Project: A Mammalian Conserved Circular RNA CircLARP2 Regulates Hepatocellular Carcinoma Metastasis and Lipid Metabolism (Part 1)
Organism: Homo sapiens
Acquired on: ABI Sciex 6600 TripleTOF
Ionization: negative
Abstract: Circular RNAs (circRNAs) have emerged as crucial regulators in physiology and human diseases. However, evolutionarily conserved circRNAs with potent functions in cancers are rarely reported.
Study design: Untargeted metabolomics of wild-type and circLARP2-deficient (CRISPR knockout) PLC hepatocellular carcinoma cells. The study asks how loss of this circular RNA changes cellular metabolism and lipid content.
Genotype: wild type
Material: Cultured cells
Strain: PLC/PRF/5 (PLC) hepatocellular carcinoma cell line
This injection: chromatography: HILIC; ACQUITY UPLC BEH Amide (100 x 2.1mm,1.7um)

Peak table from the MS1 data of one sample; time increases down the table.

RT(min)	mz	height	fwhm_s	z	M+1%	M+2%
2.94	481.258	1.7e3	4	-	-	-
2.94	257.111	1.2e3	8	-	-	-
2.96	258.919	2.3e3	11	-	-	-
2.96	392.288	1.6e3	4	-	-	-
2.96	335.109	1.6e3	7	-	-	-
2.96	294.084	1.5e3	12	-	-	-
2.96	514.303	1.3e3	5	-	-	-
2.96	552.311	1.3e3	7	1	35	-
2.97	312.075	1.6e3	4	-	-	-
2.98	234.063	7.3e3	9	1	12	-
2.98	312.080	2.0e3	7	-	-	-
2.98	479.145	2.0e3	8	-	-	-
2.99	401.164	4.7e3	4	-	-	-
2.99	337.118	3.6e3	4	-	-	-
2.99	140.010	3.2e3	6	-	-	-
2.99	229.066	2.0e3	7	-	-	-
2.99	317.115	1.6e3	15	-	-	-
2.99	315.089	1.1e3	14	-	-	-
3.01	97.004	5.7e3	6	-	-	-
3.01	206.081	2.4e3	18	-	-	-
3.01	514.307	2.3e3	4	1	37	53
3.01	308.040	1.4e3	8	-	-	-
3.02	417.126	2.4e3	6	1	29	-
3.02	164.057	1.7e3	8	-	-	-
3.02	186.055	1.5e3	8	-	-	-
3.02	331.079	1.3e3	9	-	-	-
3.02	164.837	1.3e3	33	-	-	-
3.03	390.099	1.2e3	5	-	-	-
3.04	119.036	6.1e3	14	1	7	-
3.05	602.303	2.5e3	5	1	29	50
3.05	553.308	1.1e3	4	-	-	-
3.05	534.354	9.8e2	3	-	-	-
3.07	329.188	8.6e3	5	1	18	7
3.07	359.076	7.4e3	9	1	19	-
3.07	464.312	7.4e3	8	1	29	9
3.07	198.953	4.7e3	29	-	-	-
3.07	303.137	3.2e3	11	1	18	-
3.07	868.555	1.5e3	5	-	-	-
3.08	462.297	9.0e3	4	1	23	-
3.08	328.118	7.3e3	4	-	-	-
3.08	237.123	1.3e3	3	-	-	-
3.09	508.338	5.1e3	5	1	15	-
3.09	371.253	3.2e3	5	-	-	-
3.11	220.065	2.9e3	15	1	13	-
3.11	450.298	1.8e3	4	-	-	-
3.12	494.237	2.9e3	5	-	-	-
3.12	504.307	1.8e3	5	-	-	-
3.12	496.234	1.1e3	5	-	-	-
3.12	337.113	1.1e3	5	-	-	-
3.13	229.134	1.9e3	5	-	-	-
3.13	275.102	1.6e3	8	-	-	-
3.13	857.519	1.5e3	11	-	-	-
3.13	233.097	1.3e3	4	-	-	-
3.13	209.057	1.2e3	5	-	-	-
3.13	561.377	1.1e3	3	-	-	-
3.14	135.894	2.4e3	42	-	-	-
3.14	190.037	1.1e3	22	-	-	-
3.16	136.891	6.9e3	43	-	-	-
3.16	528.286	5.6e3	4	1	31	-
3.16	99.925	3.2e3	27	-	-	-
3.17	582.238	1.6e3	5	1	40	-
3.18	92.928	5.1e3	42	-	-	-
3.18	94.925	3.6e3	35	-	-	-
3.19	500.276	8.2e3	5	1	26	26
3.19	294.132	5.6e3	5	-	-	-
3.19	516.318	1.1e3	7	-	-	-
3.21	409.345	3.9e3	8	-	-	-
3.21	162.839	2.0e3	53	-	-	-
3.21	277.155	1.6e3	5	-	-	-
3.21	536.253	1.2e3	10	-	-	-
3.22	436.951	6.7e3	5	1	20	10
3.22	296.101	4.2e3	7	1	17	-
3.22	409.342	3.7e3	7	1	31	-
3.22	387.212	3.0e3	5	-	-	-
3.22	250.059	2.5e3	11	-	-	-
3.22	293.062	1.8e3	3	-	-	-
3.23	630.386	5.4e3	4	1	39	-
3.23	231.080	4.7e3	8	1	13	-
3.23	197.092	3.9e3	10	1	11	-
3.23	832.508	2.3e3	7	-	-	-
3.23	132.886	1.7e3	18	-	-	-
3.23	157.122	1.3e3	15	-	-	-
3.23	340.065	1.1e3	6	-	-	-
3.23	476.278	9.6e2	4	1	43	-
3.27	912.559	6.1e3	6	-	-	-
3.27	367.131	5.4e3	4	1	29	-
3.27	452.277	5.2e3	7	1	29	-
3.27	899.569	4.8e3	3	1	69	90
3.27	907.527	4.3e3	4	1	60	-
3.27	897.559	3.6e3	4	-	-	-
3.27	941.495	2.0e3	5	-	-	-
3.27	806.494	2.0e3	11	-	-	-
3.27	383.326	2.0e3	6	-	-	-
3.27	898.548	1.8e3	5	-	-	-
3.27	946.518	1.2e3	5	-	-	-
3.27	882.773	1.0e3	3	-	-	-
3.27	895.532	9.9e2	4	-	-	-
3.27	381.306	9.7e2	5	-	-	-
3.28	881.518	8.2e3	3	1	70	-
3.28	913.584	5.6e3	4	1	59	66
3.28	943.500	3.8e3	4	1	51	63
3.28	914.577	2.7e3	3	-	-	-
3.28	450.263	2.7e3	4	1	34	-
3.28	318.091	2.6e3	3	-	-	-
3.28	989.513	1.8e3	4	-	-	-
3.28	808.518	1.6e3	6	-	-	-
3.28	197.959	1.4e3	6	-	-	-
3.28	289.089	1.3e3	5	-	-	-
3.28	870.522	1.2e3	4	-	-	-
3.28	782.500	1.1e3	11	-	-	-
3.28	880.752	9.6e2	3	-	-	-
3.29	151.026	4.5e3	5	-	-	-
3.29	333.112	2.7e3	7	-	-	-
3.29	472.288	1.2e3	3	-	-	-
3.29	747.498	1.0e3	13	-	-	-
3.29	95.934	9.8e2	8	-	-	-
3.30	875.562	6.5e3	4	1	42	14
3.30	596.404	4.7e3	3	-	-	-
3.30	141.980	3.6e3	10	-	-	-
3.30	855.501	3.3e3	3	1	85	-
3.30	810.530	1.8e3	9	-	-	-
3.31	412.283	2.8e3	4	1	25	13
3.31	845.521	2.6e3	5	1	51	-
3.31	784.516	1.8e3	9	1	44	-
3.31	812.544	1.3e3	11	1	55	-
3.31	591.354	1.2e3	5	-	-	-
3.31	289.084	1.1e3	5	-	-	-
3.32	758.498	3.5e3	9	1	47	-
3.32	832.514	2.6e3	5	-	-	-
3.32	831.502	2.4e3	5	-	-	-
3.32	919.504	2.1e3	4	1	52	-
3.32	339.094	1.9e3	10	-	-	-
3.32	333.078	1.3e3	5	-	-	-
3.34	847.534	6.8e3	4	1	53	-
3.34	371.122	2.5e3	10	-	-	-
3.34	372.197	1.4e3	7	-	-	-
3.34	811.531	9.7e2	9	-	-	-
3.35	786.528	6.2e3	11	1	45	27
3.35	277.155	2.1e3	6	-	-	-
3.35	342.242	2.1e3	5	-	-	-
3.35	312.091	1.9e3	5	-	-	-
3.35	298.072	1.2e3	14	1	22	51
3.35	157.123	1.0e3	11	-	-	-
3.35	130.086	9.6e2	6	-	-	-
3.36	760.515	8.2e3	10	1	44	12
3.36	732.483	4.9e3	9	1	43	14
3.36	164.071	2.7e3	5	-	-	-
3.36	821.518	1.6e3	4	1	49	-
3.36	135.896	1.4e3	7	-	-	-
3.36	298.068	1.3e3	25	1	20	46
3.36	188.092	1.0e3	11	-	-	-
3.37	807.502	6.0e3	4	1	50	18
3.37	808.501	3.1e3	7	-	-	-
3.37	805.488	1.8e3	5	-	-	-
3.37	158.117	1.7e3	5	-	-	-
3.37	228.104	1.3e3	5	-	-	-
3.38	220.065	1.8e3	5	-	-	-
3.38	218.093	1.5e3	18	-	-	-
3.38	186.112	1.1e3	6	-	-	-
3.38	280.119	1.1e3	4	-	-	-
3.38	164.836	1.0e3	7	-	-	-
3.39	227.013	3.1e3	5	-	-	-
3.41	198.956	1.6e3	6	-	-	-
3.42	350.116	2.1e3	4	-	-	-
3.42	272.140	1.2e3	5	-	-	-
3.43	231.083	3.2e3	5	-	-	-
3.43	99.926	1.7e3	5	-	-	-
3.43	164.840	1.2e3	9	-	-	-
3.45	148.863	1.6e3	29	-	-	-
3.45	413.277	1.3e3	5	-	-	-
3.45	477.270	1.1e3	4	-	-	-
3.45	263.140	1.0e3	4	-	-	-
3.46	495.230	1.7e3	7	-	-	-
3.47	192.066	4.1e3	4	-	-	-
3.47	483.322	2.3e3	4	-	-	-
3.47	358.183	1.4e3	4	-	-	-
3.48	201.104	3.2e3	5	-	-	-
3.48	678.398	1.0e3	6	1	41	-
3.48	116.049	9.8e2	4	-	-	-
3.48	376.138	9.6e2	6	-	-	-
3.49	375.127	3.7e3	5	-	-	-
3.49	305.047	2.0e3	13	1	11	-
3.49	356.984	1.4e3	9	-	-	-
3.49	779.434	9.9e2	4	1	52	-
3.50	174.046	3.3e3	3	-	-	-
3.50	283.070	2.7e3	8	1	12	-
3.50	176.041	2.3e3	3	-	-	-
3.50	135.032	1.9e3	7	-	-	-
3.50	244.329	1.2e3	5	-	-	-
3.50	255.090	1.1e3	2	-	-	-
3.52	360.158	2.5e3	3	-	-	-
3.52	188.091	1.4e3	4	-	-	-
3.53	327.136	4.5e3	3	-	-	-
3.53	358.092	3.3e3	6	1	35	-
3.53	295.074	2.0e3	3	-	-	-
3.53	328.129	1.1e3	4	-	-	-
3.54	217.064	7.1e3	5	1	11	6
3.54	353.118	1.9e3	5	1	27	-
3.54	751.404	1.2e3	5	1	42	-
3.55	183.077	5.2e3	5	-	-	-
